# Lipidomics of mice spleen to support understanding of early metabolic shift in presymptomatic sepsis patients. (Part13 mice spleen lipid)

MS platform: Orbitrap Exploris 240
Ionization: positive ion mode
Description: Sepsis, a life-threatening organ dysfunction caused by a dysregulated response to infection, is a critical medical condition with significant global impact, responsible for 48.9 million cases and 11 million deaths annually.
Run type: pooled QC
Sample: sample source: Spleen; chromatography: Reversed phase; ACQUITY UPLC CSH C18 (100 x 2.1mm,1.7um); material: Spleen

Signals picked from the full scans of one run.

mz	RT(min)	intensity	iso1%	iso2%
1359.300	13.85	6.8e5	-	-
1267.269	13.86	6.8e6	124	104
806.648	13.86	4.8e6	53	-
1271.259	13.86	3.1e6	43	26
789.684	13.86	1.7e6	72	-
664.587	13.86	1.6e6	42	-
1322.329	13.86	1.6e6	107	-
681.484	13.86	1.3e6	-	-
702.213	13.86	1.0e6	71	59
223.064	13.86	6.5e5	-	-
978.354	13.86	5.3e5	-	-
664.457	13.87	2.0e6	-	-
1326.316	13.87	1.3e6	77	68
1073.229	13.87	6.2e5	-	-
1290.265	13.87	5.7e5	-	-
851.256	13.87	5.6e5	-	-
1046.326	13.87	5.1e5	-	-
1054.221	13.88	4.2e6	89	83
1284.274	13.88	3.6e6	125	-
1068.239	13.88	2.3e6	105	-
1052.208	13.88	1.7e6	82	-
723.531	13.88	8.8e5	-	-
1479.241	13.88	6.5e5	-	-
698.255	13.89	6.0e6	65	52
628.603	13.89	4.9e6	46	-
719.703	13.89	4.6e6	46	-
1354.256	13.89	7.6e5	-	-
1340.335	13.90	2.0e6	97	-
1119.332	13.90	1.6e6	-	-
1117.346	13.91	2.4e6	-	-
1185.307	13.92	6.4e6	-	-
1224.196	13.92	5.9e6	-	-
268.978	13.92	4.2e6	-	-
1080.285	13.92	3.1e6	-	-
305.841	13.92	2.4e6	-	-
1288.270	13.92	2.3e6	-	-
225.043	13.92	2.2e6	-	-
305.081	13.92	2.1e6	-	-
308.026	13.92	2.1e6	-	-
300.062	13.92	1.6e6	-	-
